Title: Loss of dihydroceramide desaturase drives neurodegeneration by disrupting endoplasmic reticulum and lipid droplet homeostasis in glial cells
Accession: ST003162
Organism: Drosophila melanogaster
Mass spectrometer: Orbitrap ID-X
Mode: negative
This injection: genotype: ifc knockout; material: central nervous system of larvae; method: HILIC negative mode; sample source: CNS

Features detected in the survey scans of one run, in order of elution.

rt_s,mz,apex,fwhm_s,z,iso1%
835,350.921,2.2e4,157,1,3
835,94.993,1.7e4,29,-,-
835,127.051,2.9e3,10,-,-
835,105.046,2.8e3,18,-,-
835,139.051,2.8e3,10,-,-
835,122.025,2.5e3,22,-,-
835,143.071,2.2e3,25,-,-
835,199.170,2.1e3,10,-,-
835,327.840,2.1e3,62,-,-
837,142.051,5.3e3,14,-,-
837,164.072,3.7e3,39,-,-
837,116.959,2.2e3,56,-,-
837,146.025,2.0e3,20,-,-
838,157.123,4.2e3,35,-,-
838,185.082,1.7e3,33,-,-
842,98.025,2.4e4,10,-,-
842,74.993,5.8e3,8,-,-
842,124.040,4.4e3,16,-,-
842,96.009,3.4e3,12,-,-
842,76.970,3.3e3,8,-,-
842,162.982,3.0e3,35,-,-
842,81.046,2.5e3,35,-,-
842,67.030,1.9e3,33,-,-
844,96.960,5.5e3,85,-,-
844,98.024,5.1e3,8,-,-
844,85.029,3.5e3,72,-,-
844,120.057,2.4e3,19,-,-
844,108.045,2.0e3,39,-,-
844,144.066,1.8e3,91,-,-
846,374.879,6.3e3,130,-,-
846,78.959,4.2e3,14,-,-
846,137.036,4.0e3,43,-,-
846,526.886,3.7e3,103,-,-
846,216.922,2.8e3,29,-,-
846,191.020,2.8e3,97,-,-
846,141.030,2.6e3,17,-,-
846,155.046,2.6e3,23,-,-
846,212.913,1.9e3,45,-,-
846,153.030,1.9e3,19,-,-
846,154.026,1.8e3,8,-,-
848,117.929,2.4e3,18,-,-
848,93.034,1.8e3,21,-,-
848,148.061,1.8e3,19,-,-
848,157.087,1.7e3,12,-,-
850,94.993,2.3e4,16,-,-
850,93.019,5.7e3,35,-,-
850,107.025,3.8e3,16,-,-
850,105.046,2.8e3,16,-,-
850,108.045,2.1e3,14,-,-
852,173.495,4.3e3,29,-,-
852,115.040,3.6e3,35,-,-
852,118.041,3.1e3,12,-,-
852,110.025,3.1e3,47,-,-
852,108.020,2.6e3,14,-,-
852,118.009,1.9e3,10,-,-
852,99.045,1.9e3,48,-,-
852,88.988,1.9e3,21,-,-
854,113.036,1.8e4,48,-,-
854,90.971,1.6e4,25,-,-
854,96.970,1.3e4,164,-,-
854,134.047,1.0e4,23,-,-
854,74.024,6.3e3,72,-,-
854,78.959,3.8e3,25,-,-
854,123.056,3.5e3,43,-,-
854,106.041,3.4e3,14,-,-
854,127.051,3.1e3,16,-,-
854,120.972,2.5e3,27,-,-
854,127.015,2.4e3,31,-,-
854,158.950,2.3e3,41,-,-
856,74.025,2.4e4,58,-,-
856,112.040,3.4e3,25,-,-
858,68.014,1.7e4,41,-,-
858,74.994,6.3e3,43,-,-
858,96.009,3.8e3,16,-,-
858,111.056,3.6e3,19,-,-
858,118.009,2.6e3,21,-,-
860,102.056,4.2e3,19,-,-
860,136.040,3.1e3,12,-,-
860,120.057,2.7e3,21,-,-
860,120.972,2.3e3,8,-,-
860,162.031,1.9e3,18,-,-
860,94.001,1.8e3,23,-,-
862,106.041,3.9e3,12,-,-
862,98.967,2.9e3,17,-,-
862,150.989,2.8e3,70,-,-
862,103.015,2.6e3,8,-,-
862,142.041,2.0e3,14,-,-
864,134.047,1.1e4,14,1,7
864,157.052,8.3e3,31,-,-
864,142.051,6.0e3,35,-,-
864,138.031,4.4e3,37,-,-
864,86.025,3.5e3,29,-,-
864,116.025,2.7e3,19,-,-
864,148.051,2.5e3,19,-,-
864,122.025,2.4e3,10,-,-
864,283.259,2.4e3,10,-,-
864,122.036,1.9e3,8,-,-
864,146.025,1.8e3,23,-,-
866,99.019,9.1e3,27,-,-
866,130.051,4.3e3,25,-,-
